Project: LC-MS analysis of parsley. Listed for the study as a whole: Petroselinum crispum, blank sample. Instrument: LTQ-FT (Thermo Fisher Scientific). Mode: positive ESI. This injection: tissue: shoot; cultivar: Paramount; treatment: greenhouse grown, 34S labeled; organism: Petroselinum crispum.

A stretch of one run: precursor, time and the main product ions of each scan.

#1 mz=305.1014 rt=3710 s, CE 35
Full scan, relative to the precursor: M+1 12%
# m/z	intensidad
202.9568	1000

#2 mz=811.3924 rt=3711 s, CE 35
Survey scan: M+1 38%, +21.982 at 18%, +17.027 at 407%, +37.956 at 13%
# m/z	intensidad
270.8873	793
311.3371	654
368.8067	296
404.1447	377
445.1456	277
524.7215	499
553.1310	336
595.4192	417
625.2148	1000
648.7390	283
669.9837	876
677.2970	555
681.5321	296
707.5379	616
723.5701	756
737.1536	395
748.7017	375
766.5021	396
779.0959	589
792.8438	975
793.7271	793
795.0270	635

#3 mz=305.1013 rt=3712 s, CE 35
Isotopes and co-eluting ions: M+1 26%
# m/z	intensidad
203.0281	1000

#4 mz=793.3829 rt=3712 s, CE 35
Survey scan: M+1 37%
# m/z	intensidad
233.1708	228
307.1537	798
308.3413	213
323.2905	398
329.4076	302
332.2859	187
340.9230	180
349.4015	238
360.3450	233
362.3110	344
366.2504	178
416.3061	357
434.3862	490
452.3993	1000
469.2645	361
470.3633	316
540.5408	187
631.9922	594
632.6768	293
636.1636	177
712.6071	276
776.3517	233

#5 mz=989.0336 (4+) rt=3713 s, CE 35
# m/z	intensidad
774.8678	261
860.0946	406
904.7139	329
905.4630	629
909.1036	572
909.9508	207
1026.3748	181
1067.3071	769
1068.2632	1000
1116.8590	589
1117.4960	406
1118.1198	375
1172.9648	184
1174.0039	374
1201.8640	634
1202.7805	675
1203.4557	169
1238.3816	340
1240.2485	204
1356.4010	232
1357.1049	480
1357.9160	194

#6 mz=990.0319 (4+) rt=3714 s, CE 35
# m/z	intensidad
775.4601	283
804.4774	149
860.4447	323
905.2537	175
905.9398	823
909.7278	641
910.6906	294
1067.9745	352
1068.5947	566
1069.2738	1000
1070.3149	183
1071.1973	162
1117.8763	604
1118.7810	758
1174.2905	198
1175.3348	308
1203.0101	726
1203.6350	248
1204.2544	466
1240.4141	316
1357.5389	328
1358.3669	378

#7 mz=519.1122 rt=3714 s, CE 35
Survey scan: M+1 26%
# m/z	intensidad
271.0735	1000
433.1169	237
475.1691	49
500.9097	44

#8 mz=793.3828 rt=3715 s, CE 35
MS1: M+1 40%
# m/z	intensidad
341.1296	188
349.2079	238
360.1310	278
391.3662	241
415.3446	148
416.3937	1000
417.1714	118
434.3063	388
435.4029	228
451.0992	177
452.4967	620
469.3204	139
470.2542	197
530.3595	156
579.2516	289
612.0323	161
614.2181	118
624.7817	134
632.0038	198
632.6525	159
703.8813	156
776.1478	539

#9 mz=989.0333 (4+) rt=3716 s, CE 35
# m/z	intensidad
619.8084	126
859.5087	271
860.4868	137
905.1520	829
909.0583	660
909.9261	266
938.0178	285
1026.3351	154
1067.0681	356
1067.9163	1000
1068.6029	393
1116.4530	550
1117.5833	875
1173.4102	214
1174.2515	200
1201.7585	505
1202.6484	784
1238.2056	210
1240.3063	194
1356.1379	175
1357.1024	393
1357.8168	205

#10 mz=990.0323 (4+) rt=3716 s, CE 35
# m/z	intensidad
774.6516	141
775.4879	247
803.9032	139
860.4778	387
905.3887	317
906.1375	574
909.0953	262
910.1062	538
1067.9001	316
1068.5093	427
1069.2690	1000
1070.8147	165
1117.8864	622
1118.6448	336
1119.2728	317
1174.3059	161
1175.2317	214
1202.5256	235
1203.3092	666
1204.2070	533
1240.4727	178
1357.8732	334

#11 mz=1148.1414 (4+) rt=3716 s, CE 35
# m/z	intensidad
762.3034	81
770.4027	151
771.2375	65
827.0690	330
876.6320	480
905.1505	107
926.2336	415
961.6797	708
962.6384	106
1334.2554	375
1335.2296	1000
1369.7534	250
1370.7253	471
1419.6134	221
1420.3407	242
1420.9552	71
1468.9971	156
1469.9072	325
1525.3856	66
1526.2114	106
1582.6140	71
1609.5509	66

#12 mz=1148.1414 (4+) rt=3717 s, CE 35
# m/z	intensidad
770.3988	118
792.0054	69
817.9545	85
826.8660	357
867.6005	105
876.3792	379
877.1387	107
905.0354	119
912.1733	152
926.0592	448
926.9795	85
961.5490	899
962.5745	101
1194.3899	81
1334.1855	411
1334.9559	1000
1335.8719	68
1370.0120	448
1370.9938	118
1419.5865	451
1420.4022	183
1469.0990	386

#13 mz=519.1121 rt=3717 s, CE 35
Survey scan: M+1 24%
# m/z	intensidad
271.0414	1000
433.1317	225
475.1241	39
501.0176	35

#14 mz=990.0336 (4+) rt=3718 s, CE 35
# m/z	intensidad
775.5826	162
860.4705	245
905.7310	518
906.4510	120
908.9386	233
909.9783	507
910.9402	150
1067.9626	290
1068.8391	1000
1069.7609	329
1071.3354	119
1117.8318	435
1118.8265	745
1174.7031	222
1175.5142	118
1202.8604	464
1203.8363	788
1204.9653	147
1240.3943	187
1357.4607	214
1358.1936	247
1358.8280	187

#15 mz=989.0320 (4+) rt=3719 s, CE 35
# m/z	intensidad
774.2782	352
775.4193	199
859.5568	443
860.4288	131
904.6747	241
905.2874	782
906.2664	130
909.0852	622
909.8998	143
1067.3354	1000
1068.1239	866
1068.7745	337
1070.3524	256
1116.6675	540
1117.5270	806
1173.7805	304
1201.7300	375
1202.5430	796
1203.3389	392
1238.5206	212
1239.6019	155
1357.1758	249

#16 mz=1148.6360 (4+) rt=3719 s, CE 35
# m/z	intensidad
714.0449	59
770.4307	93
819.8373	64
826.9609	274
876.5039	385
905.0541	146
911.8196	76
925.8563	348
926.5305	160
961.3536	525
962.0450	182
1334.5125	1000
1335.2831	349
1369.6202	109
1370.3157	407
1419.4596	339
1420.3091	232
1468.6738	109
1469.6635	310
1525.2826	102
1526.1344	95
1582.7723	51

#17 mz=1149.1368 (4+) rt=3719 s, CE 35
# m/z	intensidad
770.4390	91
827.0101	199
867.6854	105
876.3804	254
877.1383	170
905.6069	80
911.8898	87
912.8368	89
926.1635	465
938.9683	82
961.6993	703
962.7145	148
1334.1073	164
1335.1234	1000
1335.8424	352
1357.8762	92
1370.3087	188
1371.0048	314
1419.5039	106
1420.4316	508
1470.0658	203
1526.3617	134

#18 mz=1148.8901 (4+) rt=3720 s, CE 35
# m/z	intensidad
714.3049	120
770.3289	111
770.9507	73
820.5334	77
827.1385	209
862.3728	74
876.6307	576
877.4988	64
905.0430	133
926.2407	519
961.6061	867
962.5007	182
1334.5323	814
1335.4375	1000
1370.3588	549
1419.3759	246
1420.6118	307
1469.1454	116
1469.7522	70
1470.3655	63
1526.0398	203
1673.6925	86

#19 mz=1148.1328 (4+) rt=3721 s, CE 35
# m/z	intensidad
714.0932	75
761.7255	100
770.3295	136
827.0034	376
855.4244	72
862.1171	92
867.5120	60
876.4281	328
877.2709	88
890.5079	62
911.6470	88
926.0359	471
961.5393	695
1334.4646	1000
1335.3053	393
1369.9305	435
1370.7408	141
1419.5642	493
1420.5216	141
1469.0339	260
1469.8429	127
1525.8206	132

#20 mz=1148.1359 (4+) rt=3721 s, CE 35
# m/z	intensidad
770.6190	202
827.1979	408
876.3716	304
876.9960	212
912.3947	119
926.2344	587
952.9081	94
961.5723	1000
962.5548	98
1334.5027	947
1335.2183	606
1335.9039	317
1369.7449	143
1370.4823	436
1371.3136	116
1419.1753	118
1419.9803	581
1420.9271	129
1468.9305	163
1469.9491	287
1526.2550	177
1673.5507	93

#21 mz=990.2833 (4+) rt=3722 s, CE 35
# m/z	intensidad
620.5832	91
775.1846	153
775.8866	189
803.7399	112
860.6360	306
905.6969	330
906.4342	408
909.9761	486
910.9347	181
1068.1821	233
1069.2952	1000
1070.9725	100
1118.4741	530
1119.3635	215
1120.2146	93
1175.0804	107
1175.6885	124
1203.4723	562
1204.3529	378
1241.4161	142
1358.5800	373
1359.3989	113

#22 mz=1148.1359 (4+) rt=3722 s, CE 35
# m/z	intensidad
770.5405	138
820.0110	64
827.2446	229
876.4413	309
877.2535	87
905.3567	65
912.2299	64
926.1040	364
927.1677	67
961.6178	708
962.5548	97
1334.5294	274
1335.5824	1000
1369.8729	160
1370.7312	181
1371.3612	223
1420.0552	324
1420.8859	214
1469.5989	212
1470.4644	105
1526.5331	102
1609.5756	55

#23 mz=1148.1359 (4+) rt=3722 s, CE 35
# m/z	intensidad
713.7906	83
714.5126	47
770.5212	115
817.9016	52
819.9419	49
826.7421	78
867.9078	127
876.3741	164
911.8290	86
925.8690	263
926.5192	85
938.2488	47
952.6307	85
961.5942	470
1301.0444	52
1334.3729	1000
1335.4010	70
1369.9774	265
1419.4426	290
1468.9723	247
1525.7675	137
1609.2678	46

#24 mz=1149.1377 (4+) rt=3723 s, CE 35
# m/z	intensidad
713.9310	57
770.5830	149
818.1672	61
820.2590	62
827.0822	281
876.3446	214
877.0901	233
926.1530	400
926.9884	72
961.7637	747
1334.5778	403
1335.4987	1000
1357.9907	65
1370.0857	126
1370.7454	221
1371.3671	278
1420.0782	389
1420.7877	250
1469.1099	81
1469.7163	127
1470.3838	141
1526.4203	178

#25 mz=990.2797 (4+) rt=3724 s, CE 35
# m/z	intensidad
775.5437	196
804.0098	181
860.5018	248
905.9565	511
906.5941	300
909.7677	302
910.5598	578
1068.3094	435
1069.0687	1000
1069.9099	467
1071.2985	160
1117.9165	292
1118.9156	839
1120.0338	137
1174.8372	393
1175.6820	177
1203.0684	372
1204.0399	898
1240.3733	183
1241.4655	197
1358.1583	436
1358.9889	193

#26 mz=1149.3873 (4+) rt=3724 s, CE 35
# m/z	intensidad
770.3887	97
827.0946	154
828.0070	44
869.5952	53
876.7847	238
905.1041	83
912.3621	45
926.3721	401
953.1910	42
961.4071	213
962.0723	362
1335.4282	1000
1336.3036	142
1370.5656	183
1371.2540	185
1371.9001	109
1420.1195	166
1421.0405	236
1469.6155	86
1470.4580	169
1526.7235	164
1609.5486	39

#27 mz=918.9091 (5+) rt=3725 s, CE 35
# m/z	intensidad
623.5242	221
678.9506	270
686.8289	489
687.5859	304
744.3062	352
761.3786	384
770.7538	577
818.0294	407
826.8077	315
867.3066	272
868.0388	252
876.4886	503
877.2072	314
889.9207	334
890.6993	372
938.1447	709
939.0043	355
947.1284	607
961.6696	1000
980.4160	526
1018.1575	297
1334.8815	438

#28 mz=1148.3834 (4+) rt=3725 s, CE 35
# m/z	intensidad
713.8815	190
761.6253	117
770.1755	326
826.8495	256
848.5165	161
867.3370	135
876.5703	761
926.0161	664
961.3966	888
962.0640	360
1131.9473	124
1301.3303	115
1334.0499	1000
1334.8026	999
1369.7032	617
1370.5575	248
1419.3154	848
1419.9585	264
1468.9828	660
1469.6434	110
1525.2976	151
1526.0547	173

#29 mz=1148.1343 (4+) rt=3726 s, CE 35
# m/z	intensidad
686.5560	63
762.4377	64
770.2883	86
819.6738	46
827.0236	184
867.5377	160
876.3044	167
877.0238	109
904.9209	86
912.0297	76
926.0493	386
961.4319	665
962.2769	48
1334.2592	1000
1335.0963	363
1357.7671	59
1369.7716	398
1370.4602	192
1419.1366	302
1419.9210	234
1468.8402	282
1525.2379	92

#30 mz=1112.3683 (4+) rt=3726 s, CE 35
# m/z	intensidad
591.8340	45
648.3027	134
696.0099	70
704.8644	303
859.3185	53
860.0493	61
1012.5671	68
1013.2397	126
1014.6017	25
1050.7659	43
1051.5667	29
1187.9138	27
1234.7720	44
1364.0515	105
1364.8085	39
1408.7550	101
1487.0615	44
1518.2073	325
1519.0024	1000
1520.0480	45
1575.2498	52
1576.0494	47

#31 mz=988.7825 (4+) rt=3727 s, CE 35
# m/z	intensidad
620.4346	182
774.4427	189
810.6624	179
859.2791	221
860.4542	245
904.4990	406
905.2921	594
908.8654	381
970.2938	274
1067.2321	786
1067.9138	824
1068.6462	188
1116.8130	1000
1117.6981	330
1173.0515	143
1174.3978	175
1201.8301	718
1202.6479	460
1220.5273	156
1238.4680	317
1356.5992	265
1357.4728	325

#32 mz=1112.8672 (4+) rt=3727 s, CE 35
# m/z	intensidad
583.2054	40
591.7589	112
592.5033	42
639.6165	52
648.3035	279
648.9762	177
691.2963	61
695.8275	48
705.0404	639
738.0695	40
859.5551	150
1013.3279	323
1035.8538	35
1050.9620	65
1364.7330	240
1408.7611	142
1409.7062	54
1486.4956	51
1518.6737	559
1519.3802	1000
1520.0155	757
1576.3623	123

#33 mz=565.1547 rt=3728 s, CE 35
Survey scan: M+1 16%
# m/z	intensidad
271.0175	1000
403.1586	47
433.0730	411
528.9705	21
547.4135	33

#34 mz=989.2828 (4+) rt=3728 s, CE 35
# m/z	intensidad
774.3182	164
803.1672	274
859.4043	282
860.4120	281
905.3630	891
908.9027	393
909.8010	577
1067.1149	340
1067.8202	1000
1068.5392	686
1069.1621	358
1116.9570	349
1117.7874	612
1174.3699	283
1201.7355	247
1202.5950	837
1203.2103	240
1203.8873	210
1238.6067	201
1240.3784	172
1356.3461	235
1357.5085	408

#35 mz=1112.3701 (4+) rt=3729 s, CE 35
# m/z	intensidad
591.8544	35
639.2245	55
639.9584	35
648.4153	249
696.0384	44
704.9680	433
737.3061	51
859.4093	103
883.5635	32
1012.4321	47
1013.1033	184
1035.5083	34
1050.7975	59
1187.7494	37
1364.1670	146
1408.7443	97
1409.4934	52
1518.4872	1000
1519.2430	689
1550.0131	31
1574.9004	44
1575.8698	40

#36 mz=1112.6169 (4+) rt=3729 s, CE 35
# m/z	intensidad
591.7061	76
639.4871	52
648.4927	199
696.1909	75
704.8437	338
705.4842	157
859.3252	47
1012.9048	250
1013.6577	53
1050.8810	35
1295.7593	39
1364.1355	119
1365.0869	93
1408.6932	125
1409.7313	33
1413.8306	36
1486.8420	34
1518.6464	555
1519.4458	1000
1520.7201	32
1575.1558	42
1575.8511	76

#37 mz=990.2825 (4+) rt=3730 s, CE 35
# m/z	intensidad
774.9772	128
775.9049	147
804.4989	129
860.6237	239
905.8887	484
909.8607	172
910.5378	259
1068.6719	254
1069.3591	1000
1070.8204	139
1117.7549	210
1118.4692	433
1119.2605	293
1174.8511	153
1175.6321	208
1203.0073	291
1203.7793	398
1204.5425	262
1240.3945	113
1241.5414	134
1357.9915	216
1358.9688	264

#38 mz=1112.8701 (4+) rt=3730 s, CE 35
# m/z	intensidad
591.7416	38
592.5040	27
639.5928	27
648.3961	106
649.1106	34
696.0930	34
704.9976	312
705.9509	38
859.5980	39
1013.3191	240
1050.7721	37
1364.0468	28
1364.8798	93
1408.6539	69
1409.7017	41
1518.6434	211
1519.7080	1000
1575.3090	23
1576.3945	29

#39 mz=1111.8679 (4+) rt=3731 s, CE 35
# m/z	intensidad
591.7416	71
639.5857	40
648.2540	206
649.0723	48
691.1843	33
695.8208	52
704.8716	309
705.4819	215
859.3829	77
860.1093	34
1013.1169	315
1050.4158	44
1051.2833	46
1363.7284	61
1364.7406	134
1408.6482	101
1409.8021	34
1518.6656	1000
1519.5363	889
1550.5367	41
1575.1627	64
1575.7924	68

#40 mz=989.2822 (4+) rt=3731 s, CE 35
# m/z	intensidad
774.5383	146
859.4552	275
860.3717	242
905.0806	463
905.8635	167
908.9994	372
909.8922	365
1067.2289	268
1068.1909	1000
1069.2040	258
1116.6687	156
1117.4453	482
1118.2402	424
1173.2559	170
1174.1907	226
1201.5579	113
1202.4513	505
1203.1361	311
1238.2839	150
1240.3608	114
1357.4615	376
1358.3500	129

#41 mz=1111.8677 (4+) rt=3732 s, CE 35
# m/z	intensidad
591.9446	62
634.4896	23
639.2332	24
639.8725	25
648.2938	114
682.3007	31
696.2394	65
704.9051	376
859.7284	53
1012.6970	118
1013.4861	45
1050.6365	47
1182.4247	33
1363.6517	78
1364.4635	126
1408.7157	82
1409.6388	32
1518.5615	1000
1519.3307	486
1520.0619	26
1521.2542	28
1575.2570	57

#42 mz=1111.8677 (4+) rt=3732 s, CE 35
# m/z	intensidad
591.8732	59
625.2679	33
639.5493	69
648.3278	140
695.9119	62
704.8959	241
859.3655	54
860.0150	24
1012.7218	288
1050.3298	35
1069.6836	20
1183.9956	38
1295.7939	34
1363.8114	134
1408.7360	131
1409.7101	23
1413.2850	26
1518.4020	1000
1519.4070	77
1575.3087	52

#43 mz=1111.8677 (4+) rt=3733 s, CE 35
# m/z	intensidad
592.2145	33
639.3273	23
640.0145	21
648.5012	169
649.4219	22
696.0484	33
704.8098	233
705.5414	158
859.6199	68
1012.8247	33
1013.5085	188
1051.0596	83
1364.2916	82
1365.1395	109
1408.7465	85
1409.7976	35
1414.5553	30
1486.4918	27
1518.8345	423
1519.6683	1000
1575.5432	66
1576.3958	31

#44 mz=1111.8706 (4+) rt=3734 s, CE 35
# m/z	intensidad
535.2935	28
582.9725	37
591.9419	52
639.8395	39
648.4484	254
696.0535	100
704.8157	411
705.6767	126
810.2568	40
859.5078	46
1013.0225	280
1050.6659	57
1363.9701	90
1364.7103	93
1408.6609	100
1409.7467	39
1470.6869	31
1486.5483	33
1518.7048	900
1519.4034	1000
1575.2399	64
1576.0327	47

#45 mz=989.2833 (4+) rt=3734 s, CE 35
# m/z	intensidad
774.4556	262
775.3555	167
803.7847	208
859.2189	179
905.2147	578
905.9272	178
909.0454	629
909.9569	431
1067.0757	198
1067.9741	937
1068.9098	615
1117.5312	1000
1118.5033	170
1173.8477	235
1174.8784	211
1201.9929	437
1202.8184	983
1203.7111	248
1238.3755	169
1240.5630	201
1356.4344	133
1357.5562	553

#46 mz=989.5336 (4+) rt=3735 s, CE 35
# m/z	intensidad
774.7195	144
775.3595	127
803.7013	162
859.2461	121
860.1398	393
905.5095	774
906.2657	152
909.0986	491
910.1681	381
1067.9807	730
1068.9583	1000
1070.5400	134
1117.4558	626
1118.5276	417
1174.4368	253
1201.7341	122
1202.7296	703
1203.7731	362
1238.6877	166
1240.1028	242
1357.1051	247
1358.1898	321

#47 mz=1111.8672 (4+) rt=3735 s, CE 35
# m/z	intensidad
519.1299	31
591.7739	59
648.4558	198
704.7838	258
705.5307	61
859.6353	53
1012.7821	151
1050.5367	29
1094.4185	21
1295.4830	28
1363.7639	49
1364.4496	21
1408.6241	84
1413.3314	30
1518.4850	1000
1519.5204	33
1574.8708	79

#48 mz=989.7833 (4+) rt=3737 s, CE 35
# m/z	intensidad
774.7368	194
803.7705	237
859.7977	330
860.5328	216
905.3582	614
906.0934	344
908.9147	297
910.0475	594
1067.9448	751
1068.9054	1000
1069.8921	288
1117.3777	512
1118.2148	712
1119.1538	252
1174.8167	183
1202.4211	479
1203.3019	733
1204.0597	393
1238.5399	221
1240.0963	204
1357.2653	328
1358.3241	321

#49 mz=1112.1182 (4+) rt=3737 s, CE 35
# m/z	intensidad
519.0685	25
583.0835	52
591.8403	82
639.4412	26
648.2701	182
648.9105	54
696.1001	94
704.9978	460
737.1699	47
859.5775	171
1012.6145	322
1295.8115	25
1363.6522	204
1364.2626	89
1408.6886	98
1409.7885	45
1469.8990	44
1486.4950	28
1518.2448	971
1518.9130	1000
1574.5592	64
1575.3206	26

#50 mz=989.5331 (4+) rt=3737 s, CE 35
# m/z	intensidad
775.3798	208
859.5435	341
860.6003	329
905.1187	563
905.7629	531
909.1171	454
910.0242	558
1067.1869	259
1068.1884	1000
1068.9058	560
1070.4178	181
1117.1040	270
1117.8096	644
1118.7810	385
1173.9563	189
1174.7961	274
1202.0507	405
1202.8705	888
1203.8643	383
1356.6923	216
1357.5482	413
1358.3625	224

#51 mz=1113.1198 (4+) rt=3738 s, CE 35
# m/z	intensidad
591.9576	65
639.4788	37
648.2753	115
649.0871	87
696.0145	32
696.8373	35
705.0565	285
706.0344	59
859.4362	29
860.1184	28
1013.6367	210
1051.0333	32
1364.6580	67
1365.2762	39
1365.8844	30
1408.6713	60
1409.6301	37
1518.7253	123
1519.6724	1000
1520.4404	250
1521.4056	24
1575.9526	62

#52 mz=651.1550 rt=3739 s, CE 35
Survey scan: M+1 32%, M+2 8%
# m/z	intensidad
271.0517	1000
433.1688	42
475.0882	27
519.0621	583
565.0795	61

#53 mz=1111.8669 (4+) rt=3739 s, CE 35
# m/z	intensidad
583.1468	28
592.0011	54
648.4590	179
649.4457	23
696.1350	69
704.7965	159
705.5172	187
859.6936	69
1012.9956	73
1013.6588	153
1051.1211	43
1364.7371	37
1365.3712	94
1408.9110	74
1409.8032	45
1519.1061	420
1519.9858	1000
1576.0779	64
1577.0016	21

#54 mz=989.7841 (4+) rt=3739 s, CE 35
# m/z	intensidad
775.5168	225
803.1071	268
859.3474	247
860.2806	381
861.0486	212
905.2729	443
905.9705	621
909.6981	632
910.4561	217
1067.5332	414
1068.3428	1000
1069.2186	839
1070.5339	286
1117.6753	897
1118.4968	578
1119.1191	251
1174.2573	322
1175.2795	277
1202.8369	693
1203.7283	826
1357.6124	594
1358.6000	209

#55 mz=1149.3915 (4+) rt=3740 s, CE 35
# m/z	intensidad
770.5721	152
818.1343	69
826.8452	126
827.4589	222
876.6086	404
877.5693	95
905.2721	75
926.2119	383
927.0411	96
961.7253	753
962.6375	123
1334.5210	120
1335.1559	456
1335.8749	1000
1370.1860	98
1371.0208	444
1371.8207	188
1420.0338	214
1420.9846	411
1470.1105	323
1526.9701	117
1609.5670	76

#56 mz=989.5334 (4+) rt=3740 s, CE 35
# m/z	intensidad
774.5105	172
775.4805	199
802.9181	175
803.7710	191
860.2747	184
905.0582	301
905.7794	505
908.7482	253
909.8481	792
1067.4482	331
1068.0952	616
1068.7056	835
1116.6603	144
1117.5559	850
1118.3833	524
1174.3246	214
1201.9243	150
1202.8354	1000
1203.8046	291
1240.3926	155
1357.3962	462
1358.1974	169

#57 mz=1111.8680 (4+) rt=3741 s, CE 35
# m/z	intensidad
583.0227	20
591.7402	34
592.4672	30
639.6724	29
648.4872	138
696.0876	47
696.9109	24
704.8466	199
705.5377	158
859.6395	48
1012.9694	23
1013.6423	183
1051.1543	36
1365.0673	112
1365.9847	31
1408.6069	61
1409.6827	54
1486.5403	26
1519.0939	432
1520.0009	1000
1575.8824	38
1576.7285	50

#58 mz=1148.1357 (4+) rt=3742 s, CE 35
# m/z	intensidad
770.5464	186
826.8365	122
827.6295	174
876.3894	180
877.0907	324
926.1372	449
927.1259	126
961.4235	331
962.1531	623
1335.0315	815
1335.9147	1000
1370.1395	104
1371.0480	545
1371.7731	191
1419.6191	106
1420.5786	515
1421.3492	112
1469.5500	141
1470.2551	169
1470.9344	125
1526.5577	173
1527.5050	82

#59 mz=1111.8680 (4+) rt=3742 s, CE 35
# m/z	intensidad
497.7556	31
526.2068	31
574.1293	49
639.6327	57
648.3229	212
673.2689	25
690.7336	34
695.9458	119
704.9753	249
859.4259	148
981.8547	28
1012.5122	199
1050.1808	107
1085.1687	43
1094.6355	39
1234.5343	37
1295.3466	28
1363.7198	134
1408.7576	140
1518.2953	1000
1550.2394	56
1574.7469	45

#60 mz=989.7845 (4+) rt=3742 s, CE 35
# m/z	intensidad
775.1365	249
776.0176	119
803.7870	127
860.3322	520
905.4775	777
908.5046	120
909.3368	354
910.2021	585
1067.5612	328
1068.4331	906
1069.0546	567
1069.7350	175
1117.4647	490
1118.4105	675
1174.3356	229
1175.1868	207
1202.3108	264
1203.3552	1000
1204.3551	179
1240.4478	181
1357.4286	371
1358.3423	239
